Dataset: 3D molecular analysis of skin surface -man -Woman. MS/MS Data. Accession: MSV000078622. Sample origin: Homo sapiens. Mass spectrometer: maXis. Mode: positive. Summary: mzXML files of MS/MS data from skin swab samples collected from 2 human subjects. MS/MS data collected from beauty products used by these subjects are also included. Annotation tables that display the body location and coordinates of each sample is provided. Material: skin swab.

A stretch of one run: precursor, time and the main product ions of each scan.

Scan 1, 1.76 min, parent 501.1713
strong (>30%): 110.0591 138.0720 139.0395 181.0771 183.1020 186.8889 207.0601 208.9861 209.0753 211.0888 225.1155 227.0906 227.1176 233.1831 258.1388 259.9422 281.0902 302.1304 303.9423 314.1122 333.1389 343.1111 349.2094 353.1515 359.2551 360.0142 362.6581 379.1962 386.9397 390.9313 405.2174 413.2572 414.4354 441.0923 457.9187 481.2571

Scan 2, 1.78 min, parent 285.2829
strong (>30%): 221.0994 225.1105 266.2627 267.1500 270.0562 283.1545 285.2793
medium (5-30%): 84.9946 102.0568 165.0888 181.1601 188.1207 194.9789 211.1003 223.1021 224.0984 228.9779 243.2422 245.0115 251.0922 267.1240 268.2343
weak (<5%): 145.9740

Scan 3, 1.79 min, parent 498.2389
strong (>30%): 114.8731 115.0353 128.9711 133.0508 153.0494 170.0610 182.0559 185.0797 186.0247 186.0953 209.0753 219.1329 221.0314 227.0907 228.0873 244.9554 252.0960 277.0805 281.0935 288.1070 295.1215 299.1109 299.1558 307.1323 317.1197 317.1470 318.1223 318.1496 412.1494 413.2531 433.5221 472.4653 496.1872
medium (5-30%): 178.0582 329.1228 477.1140

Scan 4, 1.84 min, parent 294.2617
strong (>30%): 91.0586 96.0459 120.0771 136.0774 140.0437 142.1247 160.0292 160.1315 161.1389 167.0713 168.0116 169.0450 186.0898 201.0108 205.1013 212.0382 229.0592 231.1483 235.0527 235.0771 238.1445 247.0499 251.9791 272.8830 274.0774 274.1663 279.2313 291.8756 291.9028 292.0876 292.1613
medium (5-30%): 249.0151 258.1355 263.1219

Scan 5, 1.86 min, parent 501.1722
strong (>30%): 106.0498 154.0735 160.9923 186.1250 243.0247 272.0481 285.1183 289.1177 295.2170 297.1110 299.1418 303.1134 303.1376 341.1597 345.9922 365.1293 370.1127 392.1084 410.0307 441.2926 442.3091 487.1380 487.9509 496.0823
medium (5-30%): 225.0944 495.5638

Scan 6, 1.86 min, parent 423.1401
strong (>30%): 123.0421 139.0407 291.0869 292.0863
medium (5-30%): 110.0592 111.0760 129.0976 135.0508 147.0400 154.0537 161.0603 165.0554 171.1447 172.1564 186.1331 187.0711 196.7809 207.0685 221.0815 223.0945 225.1076 226.0988 235.1167 240.1325 243.7823 263.2606 265.1303 281.1400 287.0134 304.9630 311.0403 339.1960 343.9998 364.1602 381.0312 406.7087

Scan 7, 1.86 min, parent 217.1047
strong (>30%): 99.0453 110.9859 144.0801 183.0991
medium (5-30%): 95.0827 114.9413 117.0655 125.0603 125.1016 130.0581 145.0879 153.0918 154.0784 156.0113 165.0912 173.1004 174.1205 174.9987 181.0850 182.7896 183.1288 183.2365 184.1031 199.0958 200.0721 201.1122 211.0684
weak (<5%): 191.0554

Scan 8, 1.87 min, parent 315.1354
strong (>30%): 102.0466 115.0886 132.9910 135.9749 159.0638 176.0944 182.0545 216.1153 216.1385 217.1399 219.0621 236.0728 251.2371 256.2619 263.1218 281.1200 306.1075 313.1357
medium (5-30%): 81.0148 149.0582 153.8586 259.3102 312.3262

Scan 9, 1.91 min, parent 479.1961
strong (>30%): 99.0434 100.9779 115.0395 133.0439 137.0612 146.0436 152.0496 153.0500 169.0476 178.0638 179.0334 185.0823 197.0854 206.0618 209.0745 212.1860 216.0709 219.0592 225.1154 227.0864 235.0618 273.0997 281.0601 281.1078 282.0986 283.9870 299.1076 302.9819 303.0962 321.1705 329.1227 335.1106 344.0627 401.0495 432.1432 434.1396

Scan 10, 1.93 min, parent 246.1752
strong (>30%): 82.9248 100.0441 167.0672 187.0964 188.1042 195.0984 198.1121 204.0440 213.1059
medium (5-30%): 137.1450 244.1865

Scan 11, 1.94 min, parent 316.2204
strong (>30%): 115.0416 123.1107 135.1063 137.0615 150.0634 178.0581 188.0687 191.0771 194.0573 195.1011 196.0224 197.0857 209.0833 216.1194 219.0386 223.0954 227.0982 232.0780 234.1016 236.0576 236.9084 241.9371 246.9935 251.0894 263.1509 267.9637 279.2313 280.2531 281.0969 281.2451 282.1049 283.2563 298.1411 299.2005 303.1100 313.8159

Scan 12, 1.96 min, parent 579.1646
strong (>30%): 127.0330 135.0462 163.0378 164.0496 191.0334 197.0594 214.0571 217.0491 217.1077 226.9616 227.1239 243.9907 245.0395 247.0530 248.8643 271.0545 275.0238 275.0469 275.0733 283.1057 289.0676 290.0763 293.1145 293.1997 301.0589 321.0992 326.0034 367.1401 391.0846 409.0800 411.0874 427.0448 427.0944 467.2325 492.9271 531.0166

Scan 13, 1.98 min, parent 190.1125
strong (>30%): 121.9742 131.0839 141.9626 144.1016 145.1072 148.1073 167.9755 172.1043 174.0287
medium (5-30%): 143.9683 149.9635 150.0708 170.0090 173.0953 187.9242 188.1179 190.1162

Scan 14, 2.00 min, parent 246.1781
strong (>30%): 134.0443 154.1131 161.0277 171.1240 187.0952 199.0040 202.0504 208.0492 227.0845 229.1224 236.0576
medium (5-30%): 189.8826 208.1698 228.1053

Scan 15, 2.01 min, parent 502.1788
strong (>30%): 125.0950 131.0497 136.0774 137.0612 138.0645 183.0804 185.0839 192.0388 192.0719 206.9798 223.0925 225.0885 264.1333 265.1078 291.0805 299.1248 299.1592 301.1383 303.1131 303.1725 320.0195 323.2353 325.2816 331.0210 351.0452 393.1063 407.0822 413.3623 448.8333 455.1206 469.0238
medium (5-30%): 495.8033

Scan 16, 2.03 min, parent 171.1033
strong (>30%): 109.0300 124.9704 125.0603 131.0064 136.0356 153.0993 154.1180 155.1054 169.0485 169.0916
medium (5-30%): 129.8767

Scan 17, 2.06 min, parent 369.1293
strong (>30%): 110.0642 122.0772 137.0645 153.1042 157.0946 167.0654 168.0657 171.0946 177.0901 183.0992 187.1340 188.0660 190.1048 219.0003 259.1277 266.9515 281.0967 287.0944 303.1245 312.1154 313.0513 315.0016 315.0758 315.1288 318.0537 320.1726 324.0695 327.1907 333.1244 340.1277 352.2133 365.0458 367.1897
medium (5-30%): 179.0714 258.2442 264.7159

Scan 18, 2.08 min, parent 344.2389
strong (>30%): 153.0543 185.0783 327.0831 327.1989
medium (5-30%): 94.8830 110.0423 117.0548 123.0444 125.0581 127.0435 139.0394 144.0231 148.9926 154.0656 182.0558 186.0843 193.0509 201.1377 202.1381 210.1644 215.1240 221.1466 223.0983 239.1467 251.2087 259.0539 263.0831 281.0700 283.0520 307.9662 311.2193 325.0590 325.0930 326.0141 328.1982 342.1824

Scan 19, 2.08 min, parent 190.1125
strong (>30%): 125.9847 135.0785 138.8259 144.1018 144.1234 145.1012 154.9740 155.1053 190.1115
medium (5-30%): 123.0731 128.9800 146.1085 148.9464 150.9423 151.1307 153.1263 156.9674 158.9960 159.0739 166.9786 167.9776 172.0883 172.0956 173.1161

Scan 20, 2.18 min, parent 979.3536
strong (>30%): 501.1609
medium (5-30%): 135.1086 158.9936 185.0803 195.0678 205.1030 228.1985 251.0921 299.1248 315.1111 317.0855 318.1176 330.1344 347.1277 474.2404 479.1984 484.2390 496.2107 498.2080 502.1646 504.1603 529.1928 604.1273 617.1052 626.8033 645.3643 678.8112 679.2053 723.1990 786.3746 805.8198 891.2382 900.2142 900.4949 921.9657 922.0051

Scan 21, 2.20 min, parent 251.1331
strong (>30%): 75.0404 85.9423 109.0551 116.1115 117.0291 122.1081 142.0264 145.1001 147.0436 149.0583 164.0701 174.9673 177.0453 193.9716 194.0658 206.0876 215.1243 217.1109 233.1224 235.8469 249.3137

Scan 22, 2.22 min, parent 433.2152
strong (>30%): 118.0583 123.0866 127.0365 137.0520 138.9012 144.0807 147.8823 153.0527 159.0892 170.0533 185.1058 192.0059 193.0968 199.7911 210.0897 219.0654 227.9583 251.1379 257.1426 276.0780 288.1006 301.3632 316.1050 342.1057 343.1298 351.1165 372.0302 385.0710 387.1006 390.0900 390.2158 392.0500 406.1878 413.2253 416.1310 431.1401

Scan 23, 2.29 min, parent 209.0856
strong (>30%): 133.0281 135.0765 153.0947 163.0370 165.1018 169.1204 179.1117 186.9844 191.1081 192.1053 193.1190 194.0620 209.0833
medium (5-30%): 99.0495 133.1291 152.1996 165.0711 167.0716 167.9861 175.1123 189.0940 206.9115

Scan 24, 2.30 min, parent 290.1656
strong (>30%): 139.0376 144.0736 160.1287 173.1401 226.1429 245.1535
medium (5-30%): 123.0427 144.0999 147.0462 156.9029 158.1143 163.0363 164.9842 165.0520 169.0867 169.1204 177.9868 184.1324 207.0346 207.0547 213.1645 216.0947 221.1116 227.1464 231.0912 240.1115 244.1560 249.0187 254.1609 255.1168 256.1223 268.0715 272.1833 273.0739 273.2162 274.2064

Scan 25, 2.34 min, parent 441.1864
strong (>30%): 125.0417 185.0435 204.0755 243.0901 253.1053 279.0753 289.0877 303.0887 320.1480 339.0902 439.1971
medium (5-30%): 123.0424 167.0663 173.0561 179.0636 184.0675 199.0940 201.0392 213.0917 221.9586 223.0422 237.1415 239.0639 241.1327 258.0942 285.0179 285.0817 304.0952 339.0352 345.1603 349.0758 354.1323 372.0877 385.0983 387.0574 423.2066

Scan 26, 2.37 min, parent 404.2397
strong (>30%): 133.0027 147.0798 165.0659 189.0553 189.1250 207.1393 208.1431 225.1472 226.1543 283.0659
medium (5-30%): 109.0613 123.1109 130.0629 133.0876 137.1312 145.0498 147.1109 160.0319 162.1360 173.0195 190.1298 203.0619 205.9106 214.1098 227.0878 258.1326 267.1470 276.0945 283.1596 300.8176 306.1150 329.1628 351.0121 385.2080 387.1985 396.1549

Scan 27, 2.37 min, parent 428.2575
strong (>30%): 411.2183
medium (5-30%): 109.0281 112.0895 121.1030 133.0854 139.1499 143.0577 145.1865 151.0795 172.0001 176.1065 177.1221 205.1089 213.0772 217.0845 232.0966 244.1402 264.1304 267.1242 272.1700 283.1663 296.1072 298.1312 324.0950 334.0990 336.1757 343.0745 349.1800 366.1726 391.1874 393.1068 395.2325 412.2198 413.2252 417.1548 426.0424

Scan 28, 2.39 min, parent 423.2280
strong (>30%): 76.0993 139.0312 165.0557 179.1035 187.1422 199.1474 204.9379 207.0724 209.0827 214.1185 216.0331 235.0682 238.0789 241.1487 242.0457 257.1455 273.9789 291.0882 291.1148 297.1801 310.7987 331.4089 339.4091 349.0498 361.8667 366.1345 367.0948 372.1837 385.1335 397.2648 403.1172 404.1328 407.1888 409.1694 421.0864 421.2156

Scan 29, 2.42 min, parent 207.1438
strong (>30%): 95.0841 105.0665 109.0406 119.0813 120.0824 132.9569 133.1061 135.1228 141.0675 149.1071 151.0820 163.0725 167.1050 171.1060 173.0824 188.1046 189.0939 189.1264 195.0737 205.1147

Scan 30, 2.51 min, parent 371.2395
strong (>30%): 133.0869 150.0905 177.1171 211.1614 221.1590 251.0832 291.2407 293.1458 334.1575 337.2423 353.2120 369.1243 371.2386
medium (5-30%): 86.0919 143.1173 166.1648 173.0589 181.1068 205.1034 207.0977 221.1372 251.0107 253.1498 254.1514 259.0770 272.1637 296.9951 305.1549 313.0238 317.1712 328.0988 336.1650 353.0923 369.1891 369.2527 369.3521
